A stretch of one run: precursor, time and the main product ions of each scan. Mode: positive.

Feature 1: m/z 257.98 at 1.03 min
198.93 100
115.97 64
216.94 55
212.92 50
199.93 50
97.96 37
106.96 34
140.91 31
234.95 28
194.91 28
105.07 25
88.95 24
165.89 24
200.03 23
236.95 23
76.74 22
133.98 22
196.93 22
218.97 22
240.96 22
142.99 21
177.40 21

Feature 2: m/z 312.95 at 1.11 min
258.90 100
276.91 62
294.92 46
286.90 29
260.90 29
259.89 27
290.90 20
277.91 18
254.88 18
282.37 18
278.90 17
150.94 17
232.40 16
243.40 16
151.50 15
185.95 15
216.89 15
245.90 15
297.89 15
159.02 14
225.87 14
233.89 14

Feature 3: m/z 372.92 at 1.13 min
336.88 100
354.88 96
318.86 56
372.89 43
355.87 41
246.87 35
320.88 34
167.33 33
310.36 32
339.88 32
294.89 31
319.87 31
263.87 30
283.84 30
311.90 30
290.89 28
297.89 27
310.94 27
337.87 27
338.86 27
356.89 27
166.02 27

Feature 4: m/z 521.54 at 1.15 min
442.48 100
480.48 82
442.99 80
454.80 67
498.49 64
417.83 61
451.51 56
300.94 56
291.89 54
390.32 54
363.53 53
420.82 53
349.91 52
424.48 52
395.58 51
282.85 50
405.31 50
419.47 50
427.82 50
366.87 49
469.28 49
188.98 48

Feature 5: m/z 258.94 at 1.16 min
198.93 100
180.92 94
212.92 60
200.92 51
194.91 50
97.96 45
234.94 42
164.93 35
232.93 33
163.96 29
172.41 29
125.96 28
176.91 28
192.90 28
107.96 28
195.91 27
124.98 27
147.93 27
106.97 26
195.09 26
213.93 26
118.97 25

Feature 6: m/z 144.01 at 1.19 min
97.96 100
88.95 91
106.97 47
116.93 39
115.97 33
98.96 31
125.97 29
124.97 27
134.94 26
93.46 24
144.09 24
98.46 24
111.96 24
122.94 23
116.96 22
120.95 21
135.94 20
138.95 20
124.95 18
138.97 18
48.32 17
74.40 17

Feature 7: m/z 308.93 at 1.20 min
240.93 100
260.91 87
290.90 77
269.93 76
204.91 71
247.90 60
248.67 60
250.91 57
230.94 54
294.92 54
255.38 52
232.91 51
129.09 50
216.90 49
231.93 49
257.38 49
261.41 48
300.41 48
189.09 47
242.90 47
263.14 47
221.38 46

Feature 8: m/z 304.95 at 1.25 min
237.88 100
208.43 61
245.90 54
227.88 53
218.90 41
228.89 41
190.41 37
263.90 36
199.42 34
204.40 31
224.90 31
207.44 31
291.41 30
100.34 29
196.93 29
221.93 29
241.39 29
246.87 29
261.91 29
263.94 29
204.91 29
215.89 29

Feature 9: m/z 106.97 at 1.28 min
45.15 100
97.99 84
71.19 76
83.29 51

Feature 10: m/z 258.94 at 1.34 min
198.93 100
218.95 65
106.96 55
230.93 55
124.97 54
194.91 43
235.95 43
200.93 36
88.96 35
216.94 34
180.92 33
212.92 33
234.95 32
200.91 30
156.90 29
133.97 28
213.94 27
236.95 26
115.97 25
181.92 25
97.96 25
141.90 25

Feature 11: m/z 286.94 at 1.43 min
237.88 100
217.89 59
263.91 59
261.92 43
260.91 42
222.92 41
218.89 41
216.94 40
245.89 38
195.02 37
207.88 35
186.90 35
153.06 33
191.95 33
137.12 32
196.91 32
93.00 31
186.94 31
229.41 31
172.97 30
200.93 30
225.40 30

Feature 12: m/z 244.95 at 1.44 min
185.90 100
203.92 73
230.92 53
198.94 47
216.95 43
208.92 42
176.90 41
147.93 40
165.94 40
188.44 40
134.94 39
164.93 39
148.95 38
173.93 38
206.40 38
221.94 38
83.77 37
138.97 36
195.91 36
239.94 36
169.46 36
113.51 34

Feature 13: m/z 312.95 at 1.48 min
276.91 100
258.90 55
294.92 50
263.88 31
227.89 29
252.41 27
290.90 25
277.91 23
287.90 23
245.87 22
216.89 19
224.90 19
212.94 18
254.89 18
264.87 18
158.92 18
252.92 18
225.89 18
116.42 17
231.90 17
271.41 17
221.91 17

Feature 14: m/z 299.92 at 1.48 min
194.91 100
269.92 99
136.06 58
212.92 51
223.10 42
228.41 42
248.94 41
169.58 40
286.39 39
219.90 36
254.40 36
291.40 36
186.92 35
224.89 35
251.91 35
254.88 35
262.42 34
153.03 33
214.88 33
222.42 33
178.42 33
240.89 33

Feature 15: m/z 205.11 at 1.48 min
138.96 100
120.95 94
116.93 76
156.98 73
161.94 73
53.20 53
104.47 50
146.46 50
201.44 49
102.95 46
107.95 45
132.67 45
118.94 44
196.95 44
107.96 43
138.92 42
164.98 42
183.92 41
148.92 41
157.43 41
112.12 40
141.96 40

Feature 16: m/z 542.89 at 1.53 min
410.84 100
386.47 82
428.85 69
395.48 59
332.86 56
339.48 43
430.84 40
446.86 40
412.84 39
439.49 39
392.83 37
361.93 35
377.46 35
446.31 35
341.87 35
443.12 35
407.44 34
433.50 34
358.50 32
412.79 32
425.14 32
95.02 31

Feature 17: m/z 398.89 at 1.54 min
262.88 100
365.84 71
278.86 55
222.91 54
348.37 54
341.88 53
298.86 52
320.88 51
333.85 51
359.89 51
370.34 51
390.37 51
186.91 49
316.88 49
272.40 47
311.87 47
313.37 47
347.84 47
351.83 47
308.88 46
312.87 46
315.36 46

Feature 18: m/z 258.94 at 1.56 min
198.93 100
216.93 55
194.91 41
212.92 40
218.93 40
200.92 32
234.96 32
230.93 31
88.95 30
113.95 27
191.91 26
208.94 26
233.93 26
177.91 25
97.95 24
181.41 24
161.98 24
62.27 23
112.97 23
115.97 22
133.98 22
180.95 22

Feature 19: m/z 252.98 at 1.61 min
198.93 100
216.94 79
234.95 63
199.93 19
200.93 18
236.94 17
196.91 12
138.95 11
218.94 10
165.90 10
180.92 10
208.93 10
217.94 9
52.54 9
163.96 8
214.91 8
140.91 8
180.45 8
134.96 8
212.93 8
155.90 8
106.96 7

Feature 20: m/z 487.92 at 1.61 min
410.85 100
374.83 46
350.89 39
373.32 38
332.87 38
334.86 37
428.85 35
314.85 35
393.84 34
315.83 30
430.86 30
385.57 29
392.83 29
413.13 28
411.36 27
404.18 26
396.87 25
415.84 25
440.14 25
351.56 25
420.79 25
287.94 24

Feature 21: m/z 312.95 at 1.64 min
258.90 100
276.91 64
294.92 60
260.90 48
278.90 40
286.91 24
259.90 22
287.90 21
224.89 20
270.42 20
242.91 19
252.92 18
251.91 18
215.89 16
273.89 16
247.87 15
237.89 14
254.46 14
290.91 14
263.40 14
245.89 13
251.88 13

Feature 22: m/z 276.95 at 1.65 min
198.93 100
216.94 74
134.94 68
116.93 27
180.95 27
234.95 26
217.95 25
175.91 17
198.96 17
235.97 17
199.93 17
194.91 16
162.94 13
62.05 12
158.91 12
205.89 12
206.89 12
163.41 12
201.91 12
99.11 12
225.92 12
155.91 12

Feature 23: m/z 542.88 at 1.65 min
410.84 100
428.86 88
424.48 61
442.47 54
136.07 51
368.88 50
430.85 47
489.80 46
332.86 43
430.82 42
392.82 40
462.77 38
511.81 37
339.47 37
480.97 33
526.82 33
150.96 33
362.78 33
498.48 31
394.81 31
389.69 30
398.77 30

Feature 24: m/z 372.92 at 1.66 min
354.88 100
336.88 90
346.86 53
319.87 51
180.95 44
318.87 44
356.89 38
256.90 36
281.92 35
287.34 34
338.86 34
328.38 32
215.08 29
244.90 29
302.87 29
356.35 29
144.36 29
282.88 28
313.39 28
345.38 28
272.97 28
269.88 27

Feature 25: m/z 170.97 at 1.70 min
134.94 100
88.95 78
133.98 60
97.96 46
127.94 44
116.93 43
89.67 33
104.01 31
90.92 30
144.96 29
115.96 28
124.98 27
103.37 25
106.97 25
120.94 25
118.93 25
143.49 25
68.28 24
136.94 23
83.44 23
170.97 22
145.97 18

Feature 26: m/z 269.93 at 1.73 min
234.94 100
176.91 90
215.89 90
194.92 76
198.93 75
172.43 63
152.05 58
165.95 57
206.34 56
195.42 52
226.62 52
260.92 52
212.94 50
229.16 50
207.38 49
216.96 49
221.93 49
119.02 48
230.94 48
240.92 48
171.94 47
138.96 46

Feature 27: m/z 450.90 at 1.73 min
378.84 100
398.86 59
389.49 54
400.52 51
349.35 50
359.39 50
350.87 49
325.70 43
351.37 43
368.86 43
432.91 43
254.86 42
296.89 41
346.88 41
309.87 40
343.37 40
291.87 40
366.32 40
396.86 40
283.85 39
376.81 39
383.83 39

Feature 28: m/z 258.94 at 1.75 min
198.93 100
194.91 66
234.95 40
115.97 36
180.92 33
212.92 29
216.95 27
208.93 23
216.42 22
97.96 21
106.96 21
165.97 21
116.47 20
188.90 20
238.42 20
125.47 19
195.91 18
199.93 18
252.98 18
98.95 18
129.97 18
138.97 17

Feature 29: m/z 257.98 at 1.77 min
198.93 100
234.95 67
216.94 55
140.92 43
194.91 31
116.93 29
237.95 27
205.95 26
162.55 23
185.91 22
158.94 21
219.92 21
106.97 21
164.93 21
155.45 20
166.91 20
216.97 20
144.64 20
199.40 20
167.41 19
200.93 19
229.41 19

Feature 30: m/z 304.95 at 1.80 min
227.89 100
263.90 83
237.88 74
162.95 38
209.88 35
231.88 33
272.90 33
258.90 31
216.44 30
233.90 30
252.42 29
282.91 29
251.91 28
223.36 28
246.88 28
217.88 28
260.93 27
291.89 27
202.94 26
227.06 26
228.90 26
255.88 26

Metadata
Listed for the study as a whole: Acropora yongei, Pocillopora damicornis, Bryopsis, Halimeda
Instrument: maXis
Sample: method: maXis instrument
Study: coral-algae laboratory interaction experiments
Tags: coral, algae
